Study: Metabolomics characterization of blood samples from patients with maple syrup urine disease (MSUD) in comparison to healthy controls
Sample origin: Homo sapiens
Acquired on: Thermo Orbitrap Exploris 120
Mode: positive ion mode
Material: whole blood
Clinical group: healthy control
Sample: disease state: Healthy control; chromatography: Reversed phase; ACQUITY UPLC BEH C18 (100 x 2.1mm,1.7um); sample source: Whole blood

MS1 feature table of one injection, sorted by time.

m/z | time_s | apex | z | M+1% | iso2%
548.2965 | 218 | 1.2e6 | - | - | -
562.3331 | 218 | 1.1e6 | 2 | 77 | -
548.3175 | 218 | 9.8e5 | 2 | 58 | -
343.2857 | 218 | 5.7e5 | 2 | 54 | -
84.0809 | 218 | 4.8e5 | - | - | -
541.3277 | 218 | 4.5e5 | - | - | -
380.2561 | 218 | 4.4e5 | - | - | -
382.2717 | 218 | 4.2e5 | - | - | -
561.3070 | 218 | 2.5e5 | - | - | -
680.4138 | 218 | 2.3e5 | - | - | -
540.3197 | 218 | 2.1e5 | - | - | -
352.2909 | 218 | 1.7e5 | - | - | -
834.6016 | 218 | 1.7e5 | - | - | -
534.2962 | 218 | 1.6e5 | - | - | -
200.9724 | 218 | 3.8e5 | - | - | -
224.9885 | 218 | 2.3e5 | - | - | -
553.3098 | 218 | 2.3e5 | - | - | -
582.3301 | 218 | 1.7e5 | - | - | -
308.0911 | 218 | 9.0e5 | - | - | -
354.9321 | 218 | 2.0e5 | - | - | -
574.8671 | 218 | 1.9e5 | - | - | -
99.0137 | 219 | 7.7e5 | - | - | -
312.1337 | 219 | 6.6e5 | - | - | -
330.9158 | 219 | 4.2e5 | - | - | -
311.1335 | 219 | 4.0e5 | - | - | -
282.6340 | 219 | 3.7e5 | - | - | -
400.7642 | 219 | 3.3e5 | - | - | -
83.0388 | 219 | 3.1e5 | - | - | -
289.8893 | 219 | 3.0e5 | - | - | -
406.7480 | 219 | 2.8e5 | - | - | -
332.6470 | 219 | 2.7e5 | - | - | -
334.9116 | 219 | 2.4e5 | - | - | -
94.5456 | 219 | 1.5e6 | - | - | -
132.0353 | 219 | 1.3e6 | - | - | -
143.9590 | 219 | 1.3e6 | - | - | -
114.0167 | 219 | 1.2e6 | - | - | -
100.0142 | 219 | 1.0e6 | - | - | -
188.9785 | 219 | 9.6e5 | - | - | -
130.5334 | 219 | 9.6e5 | - | - | -
101.5091 | 219 | 9.0e5 | - | - | -
110.5206 | 219 | 8.2e5 | - | - | -
857.3707 | 219 | 8.0e5 | - | - | -
142.9912 | 219 | 8.0e5 | - | - | -
123.0405 | 219 | 7.6e5 | - | - | -
857.2703 | 219 | 7.4e5 | - | - | -
83.5360 | 219 | 7.3e5 | - | - | -
167.9864 | 219 | 7.2e5 | - | - | -
271.9165 | 219 | 7.2e5 | - | - | -
133.5301 | 219 | 7.0e5 | - | - | -
779.3370 | 219 | 6.9e5 | - | - | -
226.0121 | 219 | 6.8e5 | - | - | -
112.5167 | 219 | 6.7e5 | - | - | -
114.5585 | 219 | 6.4e5 | - | - | -
180.9898 | 219 | 6.2e5 | - | - | -
119.5280 | 219 | 5.7e5 | - | - | -
161.9696 | 219 | 5.7e5 | - | - | -
83.0376 | 219 | 5.6e5 | - | - | -
88.5092 | 219 | 5.4e5 | - | - | -
952.4112 | 219 | 5.4e5 | 3 | 88 | -
110.5190 | 219 | 5.2e5 | - | - | -
398.7616 | 219 | 5.1e5 | 2 | 42 | -
143.9810 | 219 | 4.8e5 | - | - | -
91.0087 | 219 | 4.8e5 | - | - | -
82.0223 | 219 | 4.5e5 | - | - | -
145.9544 | 219 | 4.3e5 | - | - | -
69.9936 | 219 | 4.2e5 | - | - | -
101.0119 | 219 | 4.0e5 | - | - | -
99.0126 | 219 | 4.0e5 | - | - | -
113.5185 | 219 | 3.9e5 | - | - | -
92.5036 | 219 | 3.9e5 | - | - | -
332.9165 | 219 | 3.8e5 | - | - | -
282.9104 | 219 | 3.8e5 | - | - | -
68.9936 | 219 | 3.4e5 | - | - | -
128.0195 | 219 | 3.2e5 | - | - | -
163.9906 | 219 | 3.2e5 | - | - | -
184.4854 | 219 | 3.0e5 | - | - | -
228.0076 | 219 | 2.9e5 | - | - | -
120.5258 | 219 | 2.8e5 | - | - | -
163.9650 | 219 | 2.6e5 | - | - | -
371.2646 | 219 | 2.4e5 | - | - | -
138.9954 | 219 | 2.4e5 | - | - | -
90.0070 | 219 | 2.3e5 | - | - | -
74.5306 | 219 | 2.2e5 | - | - | -
183.9860 | 219 | 2.1e5 | - | - | -
118.0283 | 219 | 2.0e5 | - | - | -
83.5171 | 219 | 2.0e5 | - | - | -
103.0505 | 219 | 1.9e5 | - | - | -
134.5299 | 219 | 1.8e5 | - | - | -
331.6468 | 219 | 1.7e5 | - | - | -
370.3549 | 219 | 1.4e5 | - | - | -
412.7774 | 219 | 1.4e5 | - | - | -
560.2995 | 219 | 1.3e5 | - | - | -
184.0015 | 219 | 1.4e6 | - | - | -
119.0138 | 219 | 1.4e6 | - | - | -
195.9934 | 219 | 1.1e6 | - | - | -
714.7271 | 219 | 1.1e6 | - | - | -
205.0171 | 219 | 1.0e6 | - | - | -
158.9861 | 219 | 9.7e5 | - | - | -
159.9692 | 219 | 9.7e5 | - | - | -
97.5145 | 219 | 9.2e5 | - | - | -
123.0490 | 219 | 8.7e5 | - | - | -
104.0305 | 219 | 8.6e5 | - | - | -
108.5178 | 219 | 6.6e5 | - | - | -
303.1473 | 219 | 6.5e5 | - | - | -
102.5327 | 219 | 6.5e5 | - | - | -
117.9597 | 219 | 6.5e5 | - | - | -
118.5278 | 219 | 6.3e5 | - | - | -
120.0257 | 219 | 6.0e5 | - | - | -
185.9970 | 219 | 5.6e5 | - | - | -
131.9744 | 219 | 5.4e5 | - | - | -
779.8845 | 219 | 5.1e5 | - | - | -
659.9027 | 219 | 4.9e5 | - | - | -
273.9169 | 219 | 4.8e5 | - | - | -
181.0144 | 219 | 4.0e5 | - | - | -
101.0104 | 219 | 3.8e5 | - | - | -
152.9950 | 219 | 3.8e5 | - | - | -
133.0329 | 219 | 3.8e5 | - | - | -
77.9988 | 219 | 3.7e5 | - | - | -
284.9108 | 219 | 3.4e5 | - | - | -
78.9990 | 219 | 3.4e5 | - | - | -
312.9431 | 219 | 3.3e5 | - | - | -
255.9442 | 219 | 3.2e5 | - | - | -
208.0393 | 219 | 3.0e5 | - | - | -
133.0313 | 219 | 2.8e5 | - | - | -
779.9744 | 219 | 2.8e5 | - | - | -
314.9435 | 219 | 2.5e5 | - | - | -
121.0234 | 219 | 2.5e5 | - | - | -
132.0321 | 219 | 2.4e5 | - | - | -
172.9774 | 219 | 2.3e5 | - | - | -
187.9813 | 219 | 2.1e5 | - | - | -
163.4910 | 219 | 2.1e5 | - | - | -
780.0658 | 219 | 2.0e5 | - | - | -
794.2667 | 219 | 1.8e5 | - | - | -
561.8087 | 219 | 1.8e5 | - | - | -
91.0245 | 219 | 1.7e5 | - | - | -
160.9836 | 219 | 1.7e5 | - | - | -
121.0153 | 219 | 1.7e5 | - | - | -
155.9913 | 219 | 1.6e5 | - | - | -
779.5193 | 220 | 1.3e6 | - | - | -
110.5418 | 220 | 1.1e6 | - | - | -
91.0277 | 220 | 1.0e6 | - | - | -
181.9882 | 220 | 8.9e5 | - | - | -
70.0126 | 220 | 8.7e5 | - | - | -
779.7929 | 220 | 6.2e5 | - | - | -
139.0180 | 220 | 5.2e5 | - | - | -
140.9618 | 220 | 3.9e5 | - | - | -
211.0106 | 220 | 2.9e5 | - | - | -
131.0549 | 220 | 2.8e5 | - | - | -
485.2288 | 220 | 2.6e5 | - | - | -
857.8716 | 220 | 2.2e5 | - | - | -
84.9598 | 220 | 1.6e5 | - | - | -
286.9062 | 220 | 1.3e5 | - | - | -
857.4706 | 220 | 8.2e5 | - | - | -
659.6710 | 220 | 6.4e5 | - | - | -
79.0179 | 220 | 5.9e5 | - | - | -
153.9934 | 220 | 5.0e5 | - | - | -
112.9669 | 220 | 4.6e5 | - | - | -
952.8561 | 220 | 4.1e5 | - | - | -
857.0698 | 220 | 3.2e5 | - | - | -
92.5224 | 220 | 2.8e5 | - | - | -
933.1169 | 220 | 2.5e5 | - | - | -
133.9747 | 220 | 2.4e5 | - | - | -
89.0084 | 220 | 1.1e6 | - | - | -
178.9907 | 220 | 3.0e5 | - | - | -
119.5140 | 220 | 2.2e5 | - | - | -
190.9791 | 220 | 2.1e5 | - | - | -
192.9762 | 220 | 1.3e5 | - | - | -
715.0604 | 220 | 3.4e5 | - | - | -
108.0231 | 220 | 2.7e5 | - | - | -
80.0369 | 220 | 1.7e5 | - | - | -
171.9847 | 220 | 1.5e5 | - | - | -
177.0869 | 220 | 1.4e5 | - | - | -
191.0012 | 220 | 1.4e5 | - | - | -
104.5072 | 220 | 1.1e5 | - | - | -
165.9829 | 221 | 2.9e5 | - | - | -
115.0157 | 221 | 2.2e5 | - | - | -
103.5078 | 221 | 1.9e5 | - | - | -
93.5040 | 221 | 1.9e5 | - | - | -
307.0832 | 221 | 3.4e5 | 2 | 36 | -
266.9381 | 221 | 2.5e5 | - | - | -
881.5004 | 221 | 1.6e5 | - | - | -
181.9959 | 221 | 1.5e5 | - | - | -
125.9643 | 221 | 1.3e5 | - | - | -
167.9985 | 221 | 1.2e6 | - | - | -
953.1896 | 221 | 1.1e5 | - | - | -
173.0301 | 221 | 2.6e5 | - | - | -
149.9880 | 221 | 2.5e5 | - | - | -
137.0375 | 221 | 2.0e5 | - | - | -
349.0543 | 221 | 1.7e5 | - | - | -
168.9987 | 221 | 1.1e5 | - | - | -
126.9721 | 222 | 7.5e5 | - | - | -
779.2466 | 222 | 3.1e5 | - | - | -
140.9513 | 222 | 1.5e5 | - | - | -
840.3622 | 222 | 1.4e5 | - | - | -
99.0139 | 222 | 3.4e5 | - | - | -
105.0164 | 222 | 2.4e5 | - | - | -
117.0245 | 222 | 1.1e5 | - | - | -
116.5243 | 222 | 7.9e5 | - | - | -
125.5296 | 222 | 3.1e5 | - | - | -
110.0228 | 222 | 1.6e5 | - | - | -
904.6976 | 222 | 1.5e5 | - | - | -
132.0037 | 222 | 1.3e5 | - | - | -
904.9282 | 222 | 1.3e5 | - | - | -
905.1598 | 222 | 1.2e5 | - | - | -
138.4800 | 223 | 2.0e5 | - | - | -
932.8242 | 223 | 1.2e5 | - | - | -
881.2238 | 223 | 1.3e5 | - | - | -
905.0825 | 223 | 1.3e5 | - | - | -
158.0029 | 224 | 6.6e5 | - | - | -
175.0124 | 224 | 2.4e5 | - | - | -
199.0294 | 225 | 1.4e5 | - | - | -
932.9411 | 225 | 2.3e5 | - | - | -
714.3926 | 225 | 2.3e5 | - | - | -
857.1700 | 226 | 5.7e5 | - | - | -
172.9563 | 226 | 2.1e5 | - | - | -
933.1769 | 226 | 1.6e5 | - | - | -
950.8870 | 226 | 1.1e5 | - | - | -
176.0134 | 226 | 1.9e5 | - | - | -
174.9566 | 226 | 1.5e5 | - | - | -
349.0176 | 226 | 1.3e5 | - | - | -
933.1186 | 226 | 1.3e5 | - | - | -
881.1123 | 226 | 1.1e5 | - | - | -
381.9861 | 226 | 1.1e5 | - | - | -
857.5708 | 227 | 6.2e5 | - | - | -
857.6710 | 227 | 5.3e5 | - | - | -
342.0150 | 227 | 2.1e5 | - | - | -
881.2791 | 227 | 1.9e5 | - | - | -
932.8821 | 227 | 2.0e5 | - | - | -
201.9757 | 227 | 1.4e5 | - | - | -
780.0663 | 228 | 2.3e5 | - | - | -
933.2941 | 228 | 1.2e5 | - | - | -
769.0594 | 228 | 1.3e5 | - | - | -
779.4281 | 228 | 7.6e5 | - | - | -
780.1575 | 228 | 1.7e5 | - | - | -
933.0005 | 228 | 1.2e5 | - | - | -
99.0139 | 228 | 2.4e5 | - | - | -
881.1679 | 228 | 1.1e5 | - | - | -
659.8252 | 229 | 3.8e5 | - | - | -
952.9676 | 229 | 2.2e5 | - | - | -
90.0084 | 229 | 1.0e5 | - | - | -
714.8937 | 230 | 5.7e5 | - | - | -
100.0114 | 230 | 1.5e6 | - | - | -
347.0128 | 230 | 3.9e5 | - | - | -
952.2993 | 230 | 3.3e5 | - | - | -
185.9834 | 230 | 3.0e5 | - | - | -
933.2357 | 230 | 1.1e5 | - | - | -
952.5221 | 230 | 4.7e5 | - | - | -
714.9773 | 230 | 4.1e5 | - | - | -
99.0139 | 230 | 2.2e5 | - | - | -
714.5597 | 230 | 7.7e5 | - | - | -
714.4763 | 230 | 5.0e5 | 3 | 156 | -
91.0060 | 230 | 3.2e5 | - | - | -
933.1189 | 230 | 1.7e5 | - | - | -
932.8234 | 230 | 1.1e5 | - | - | -
779.7014 | 231 | 8.2e5 | - | - | -
659.7480 | 231 | 5.2e5 | - | - | -
157.9885 | 231 | 4.8e5 | - | - | -
857.8716 | 231 | 2.5e5 | - | - | -
344.0140 | 231 | 2.4e5 | - | - | -
953.0795 | 231 | 2.2e5 | - | - | -
881.2792 | 231 | 1.6e5 | - | - | -
264.9432 | 231 | 1.1e5 | - | - | -
659.6710 | 231 | 3.4e5 | - | - | -
933.0597 | 231 | 1.4e5 | - | - | -
660.0562 | 231 | 2.5e5 | - | - | -
301.4741 | 231 | 1.0e6 | - | - | -
779.6103 | 231 | 9.4e5 | - | - | -
857.7714 | 231 | 4.0e5 | - | - | -
322.4892 | 231 | 2.0e5 | - | - | -
99.0138 | 232 | 2.0e5 | - | - | -
116.9621 | 232 | 1.9e5 | - | - | -
607.9237 | 232 | 1.4e5 | - | - | -
714.6432 | 232 | 7.8e5 | - | - | -
952.6335 | 232 | 5.0e5 | - | - | -
367.9913 | 232 | 3.0e5 | - | - | -
660.1340 | 232 | 1.8e5 | - | - | -
301.9759 | 232 | 1.6e5 | 2 | 28 | -
112.5197 | 232 | 2.2e5 | - | - | -
83.0605 | 232 | 2.1e5 | - | - | -
952.1874 | 232 | 1.7e5 | - | - | -
302.0196 | 232 | 1.5e5 | - | - | -
227.9828 | 232 | 1.1e5 | - | - | -
659.9795 | 233 | 2.9e5 | - | - | -
145.0353 | 233 | 1.7e5 | - | - | -
350.9325 | 233 | 1.1e5 | - | - | -
321.9874 | 233 | 9.2e5 | - | - | -
257.4434 | 234 | 2.6e5 | - | - | -
99.0139 | 234 | 1.8e5 | - | - | -
488.9991 | 235 | 1.2e5 | - | - | -
199.9879 | 235 | 7.8e5 | 1 | 7 | -
169.9773 | 236 | 1.8e5 | - | - | -
261.4910 | 238 | 2.6e5 | - | - | -
343.4503 | 238 | 1.3e5 | - | - | -
186.9562 | 239 | 7.8e5 | - | - | -
112.5198 | 239 | 1.1e5 | - | - | -
202.0777 | 239 | 1.4e6 | - | - | -
245.9355 | 239 | 1.7e5 | - | - | -
99.0137 | 239 | 1.5e5 | - | - | -
99.0139 | 242 | 1.2e5 | - | - | -
202.0777 | 243 | 1.5e6 | - | - | -
171.9930 | 244 | 5.7e5 | 1 | 5 | -
186.9562 | 245 | 8.1e5 | - | - | -
99.0139 | 245 | 1.1e5 | - | - | -
110.0202 | 246 | 9.1e5 | - | - | -
91.0277 | 247 | 3.1e5 | - | - | -
202.0777 | 247 | 1.4e6 | - | - | -
83.0376 | 248 | 1.4e5 | - | - | -
81.5207 | 248 | 1.5e6 | - | - | -
202.0777 | 248 | 1.4e6 | - | - | -
110.0202 | 248 | 7.9e5 | - | - | -
81.5207 | 250 | 1.5e6 | - | - | -
428.0367 | 250 | 2.4e5 | 1 | 13 | -
99.0139 | 252 | 1.1e5 | - | - | -
81.5207 | 253 | 1.4e6 | - | - | -
202.0777 | 253 | 1.4e6 | - | - | -
316.9147 | 253 | 1.3e5 | - | - | -
82.5372 | 254 | 1.5e6 | - | - | -
83.0375 | 254 | 1.4e5 | - | - | -
82.5372 | 257 | 1.4e6 | - | - | -
186.9562 | 257 | 7.2e5 | - | - | -
91.0277 | 257 | 3.1e5 | - | - | -
81.5207 | 258 | 1.4e6 | - | - | -
202.0777 | 258 | 1.4e6 | - | - | -
81.5207 | 259 | 1.3e6 | - | - | -
82.5372 | 260 | 1.4e6 | - | - | -
289.9661 | 261 | 2.4e5 | - | - | -
98.5122 | 261 | 1.5e6 | - | - | -
79.0179 | 261 | 1.2e6 | - | - | -
79.0179 | 263 | 1.3e6 | - | - | -
83.0377 | 263 | 1.3e5 | - | - | -
82.5372 | 264 | 1.4e6 | - | - | -
111.0204 | 264 | 9.6e5 | - | - | -
81.5207 | 265 | 1.3e6 | - | - | -
83.0376 | 265 | 1.5e5 | - | - | -
98.5122 | 268 | 1.4e6 | - | - | -
79.0179 | 268 | 1.4e6 | - | - | -
81.5207 | 269 | 1.2e6 | - | - | -
79.0179 | 270 | 1.5e6 | - | - | -
202.0777 | 270 | 1.4e6 | - | - | -
70.0126 | 270 | 7.3e5 | - | - | -
82.5372 | 271 | 1.4e6 | - | - | -
202.0777 | 272 | 1.3e6 | - | - | -
81.5207 | 272 | 1.1e6 | - | - | -
70.0126 | 274 | 7.7e5 | - | - | -
82.5372 | 274 | 1.4e6 | - | - | -
81.5207 | 277 | 1.1e6 | - | - | -
102.0341 | 277 | 4.6e5 | - | - | -
83.0376 | 278 | 1.4e5 | - | - | -
82.5372 | 278 | 1.3e6 | - | - | -
202.0777 | 279 | 1.4e6 | - | - | -
70.0126 | 281 | 8.4e5 | - | - | -
202.0777 | 282 | 1.4e6 | - | - | -
202.0777 | 285 | 1.3e6 | - | - | -
186.9562 | 286 | 7.6e5 | - | - | -
83.0376 | 287 | 1.2e5 | - | - | -
202.0777 | 290 | 1.4e6 | - | - | -
202.0777 | 293 | 1.4e6 | - | - | -
70.0126 | 293 | 9.0e5 | - | - | -
186.9562 | 294 | 8.3e5 | - | - | -
70.0126 | 295 | 9.5e5 | - | - | -
202.0777 | 297 | 1.4e6 | - | - | -
186.9562 | 297 | 1.1e6 | - | - | -
